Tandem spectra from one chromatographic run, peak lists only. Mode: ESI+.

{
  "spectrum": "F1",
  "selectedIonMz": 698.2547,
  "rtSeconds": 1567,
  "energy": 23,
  "mass_to_charge": [103.8680,109.0193,202.0778,228.9545,228.9685,272.2868,369.2950,411.2720,555.8015],
  "height": [14.3,14.0,100.0,22.4,54.1,15.3,14.1,16.5,14.7]
}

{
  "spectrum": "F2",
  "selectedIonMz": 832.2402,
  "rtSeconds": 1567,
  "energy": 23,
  "mass_to_charge": [88.9782,181.8707,184.7795,199.9062,202.0779,207.8424,221.0850,228.9604,239.0953,281.0511,299.0626,303.8580,355.0699,373.0832,415.0367,429.0873,476.4331,479.8277],
  "height": [9.2,7.0,7.5,8.3,36.6,7.1,15.6,10.0,11.8,18.7,25.5,7.5,100.0,7.3,19.8,11.9,7.5,8.2]
}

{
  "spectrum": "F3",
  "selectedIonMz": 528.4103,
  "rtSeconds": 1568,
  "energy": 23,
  "mass_to_charge": [56.0134,57.9814,138.8298,193.8851,202.0781,224.0125,228.9612,507.2230],
  "height": [23.0,23.0,26.7,23.6,100.0,23.7,34.4,26.5]
}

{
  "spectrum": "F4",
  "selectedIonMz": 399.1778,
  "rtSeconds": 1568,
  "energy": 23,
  "mass_to_charge": [72.0014,99.9863,124.0104,202.0783,292.2754,399.1780],
  "height": [2.4,2.4,2.3,12.3,2.4,100.0]
}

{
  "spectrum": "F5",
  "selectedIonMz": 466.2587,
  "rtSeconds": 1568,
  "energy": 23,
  "mass_to_charge": [54.9073,88.9785,181.0002,201.0539,202.0779,203.0814,348.1628,400.8519,447.8830],
  "height": [14.1,14.4,14.7,15.6,100.0,17.1,16.0,16.3,15.7]
}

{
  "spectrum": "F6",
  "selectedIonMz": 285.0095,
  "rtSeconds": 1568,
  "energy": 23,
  "mass_to_charge": [50.0339,202.0781,228.9670],
  "height": [12.8,100.0,58.6]
}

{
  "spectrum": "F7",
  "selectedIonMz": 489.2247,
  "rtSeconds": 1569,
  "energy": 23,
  "mass_to_charge": [52.0191,68.8945,185.0611,228.9631,489.2254],
  "height": [4.7,5.2,4.9,10.6,100.0]
}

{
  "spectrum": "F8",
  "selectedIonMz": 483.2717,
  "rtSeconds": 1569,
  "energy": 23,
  "mass_to_charge": [88.9782,104.0628,228.9706,281.8984,424.2615,437.7770,477.0426],
  "height": [64.6,63.4,100.0,64.9,63.8,78.7,62.9]
}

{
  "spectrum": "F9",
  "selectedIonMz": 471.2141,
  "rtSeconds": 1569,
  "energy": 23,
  "mass_to_charge": [173.8405,206.0155,228.9593,313.9708,408.3147,471.2128],
  "height": [15.8,15.2,16.7,15.6,14.5,100.0]
}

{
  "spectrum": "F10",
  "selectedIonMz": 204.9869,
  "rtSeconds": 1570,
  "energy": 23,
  "mass_to_charge": [55.9935,58.9603,64.0829,70.9787,71.0449,88.9782,166.7987,204.9870],
  "height": [12.3,12.0,11.7,11.9,12.6,25.6,11.4,100.0]
}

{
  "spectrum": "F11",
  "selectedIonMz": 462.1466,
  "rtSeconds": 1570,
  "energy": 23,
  "mass_to_charge": [74.0456,122.0903,157.9305,228.9661,328.9296],
  "height": [99.6,100.0,95.7,94.9,98.7]
}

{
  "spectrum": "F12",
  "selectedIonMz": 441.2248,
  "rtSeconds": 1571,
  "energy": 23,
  "mass_to_charge": [96.0136,228.9609,277.2076,441.2242],
  "height": [3.9,5.4,3.3,100.0]
}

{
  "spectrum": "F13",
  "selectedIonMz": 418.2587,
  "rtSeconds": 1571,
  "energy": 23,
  "mass_to_charge": [58.0327,71.9953,97.9255,291.9942],
  "height": [80.2,92.4,81.3,100.0]
}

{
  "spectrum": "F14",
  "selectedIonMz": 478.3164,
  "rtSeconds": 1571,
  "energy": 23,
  "mass_to_charge": [73.0526,111.9717,202.0889,265.1676,277.8988,282.8024,378.0459],
  "height": [46.7,55.6,100.0,50.0,51.1,52.1,51.7]
}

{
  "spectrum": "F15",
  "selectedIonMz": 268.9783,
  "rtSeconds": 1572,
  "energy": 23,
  "mass_to_charge": [98.1174,148.9772,157.0651,180.1972,228.9634],
  "height": [43.9,50.7,45.3,52.8,100.0]
}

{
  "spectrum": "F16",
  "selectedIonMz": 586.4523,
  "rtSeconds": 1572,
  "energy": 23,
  "mass_to_charge": [79.9903,88.9782,202.0657,447.0868,457.4709],
  "height": [46.4,57.3,100.0,52.8,60.2]
}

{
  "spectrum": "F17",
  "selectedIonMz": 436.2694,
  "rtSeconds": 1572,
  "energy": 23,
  "mass_to_charge": [83.0875,163.8123,228.9584,228.9708,316.6946],
  "height": [53.3,47.9,100.0,88.5,55.2]
}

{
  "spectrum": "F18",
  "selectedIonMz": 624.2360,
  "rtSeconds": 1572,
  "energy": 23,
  "mass_to_charge": [322.7624,382.2053,459.5334,577.8220],
  "height": [84.5,95.2,97.2,100.0]
}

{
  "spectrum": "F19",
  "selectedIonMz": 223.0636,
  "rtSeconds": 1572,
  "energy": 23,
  "mass_to_charge": [141.0710,198.9858,201.8190,218.2732,223.0635],
  "height": [15.5,16.0,13.8,12.7,100.0]
}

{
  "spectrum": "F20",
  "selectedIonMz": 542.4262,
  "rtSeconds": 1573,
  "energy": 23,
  "mass_to_charge": [59.0838,194.9694,202.0657,217.2753,251.8918,318.0929],
  "height": [58.3,69.0,100.0,57.0,59.7,62.9]
}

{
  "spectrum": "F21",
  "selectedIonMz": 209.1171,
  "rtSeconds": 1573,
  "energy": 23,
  "mass_to_charge": [135.0805,209.1172],
  "height": [69.8,100.0]
}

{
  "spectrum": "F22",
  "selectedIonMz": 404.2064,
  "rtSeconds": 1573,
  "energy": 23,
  "mass_to_charge": [111.1446,173.1037,197.8257,228.9601,231.0963,270.7047],
  "height": [97.9,78.3,80.5,100.0,92.1,77.9]
}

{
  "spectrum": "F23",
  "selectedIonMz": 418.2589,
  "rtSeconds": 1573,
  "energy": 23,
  "mass_to_charge": [114.9909,150.0681,228.9709,298.9610],
  "height": [91.1,91.2,100.0,85.1]
}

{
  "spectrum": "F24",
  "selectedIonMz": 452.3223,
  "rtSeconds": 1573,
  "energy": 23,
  "mass_to_charge": [80.1128,199.0113,211.7738,228.9600,228.9717],
  "height": [57.5,68.6,57.0,100.0,76.5]
}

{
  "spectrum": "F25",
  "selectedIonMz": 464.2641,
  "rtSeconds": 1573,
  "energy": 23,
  "mass_to_charge": [59.0734,85.0276,234.1394,300.0877,370.4306],
  "height": [100.0,91.0,93.6,96.8,98.4]
}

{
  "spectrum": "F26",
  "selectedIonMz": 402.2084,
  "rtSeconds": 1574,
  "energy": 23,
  "mass_to_charge": [87.0202,202.0657,228.9553,228.9705,248.7553,265.8039,284.1927,350.2089,371.7496,395.2855],
  "height": [24.4,31.8,36.1,100.0,19.3,18.4,26.0,22.1,24.1,24.4]
}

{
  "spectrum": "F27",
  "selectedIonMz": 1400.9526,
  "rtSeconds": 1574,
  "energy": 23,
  "mass_to_charge": [202.0889,228.7925,342.9699,432.2247,584.0464,606.3045,679.8341,682.2875,1226.4088,1356.2549],
  "height": [100.0,53.6,51.4,69.2,61.4,68.6,57.5,55.0,62.7,54.4]
}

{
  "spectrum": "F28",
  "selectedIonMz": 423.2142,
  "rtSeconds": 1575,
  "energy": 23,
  "mass_to_charge": [133.9212,154.8528,166.0294,173.2212,202.0657,227.0355,228.9598,228.9716,336.2054,381.8030,423.2137],
  "height": [4.9,5.0,4.6,4.7,8.8,5.2,8.4,5.1,5.2,5.0,100.0]
}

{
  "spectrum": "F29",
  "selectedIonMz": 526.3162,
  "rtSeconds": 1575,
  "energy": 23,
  "mass_to_charge": [67.9052,190.2111,247.9612,402.9343,489.2313,520.3710],
  "height": [95.1,87.4,81.9,90.3,99.4,100.0]
}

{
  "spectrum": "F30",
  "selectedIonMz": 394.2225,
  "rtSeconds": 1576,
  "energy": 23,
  "mass_to_charge": [97.9388,118.8976,187.8219,218.1539,228.9656,244.7711,330.6818,384.1108],
  "height": [42.3,54.2,45.5,47.3,100.0,44.6,49.1,49.4]
}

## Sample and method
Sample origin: Homo sapiens
Mass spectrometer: Thermo Orbitrap Exploris 240
Preparation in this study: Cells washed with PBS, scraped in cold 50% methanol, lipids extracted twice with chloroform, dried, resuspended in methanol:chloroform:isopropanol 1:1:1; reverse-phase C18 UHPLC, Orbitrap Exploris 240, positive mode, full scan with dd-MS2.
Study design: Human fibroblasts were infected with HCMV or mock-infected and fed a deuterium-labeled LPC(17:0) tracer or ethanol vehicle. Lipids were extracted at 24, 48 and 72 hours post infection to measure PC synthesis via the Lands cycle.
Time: 48 hours post infection
Material: cultured fibroblast cells
Treatment: HCMV infection (TB40/E-GFP)
Strain: HFF-hTERT fibroblasts
Dataset: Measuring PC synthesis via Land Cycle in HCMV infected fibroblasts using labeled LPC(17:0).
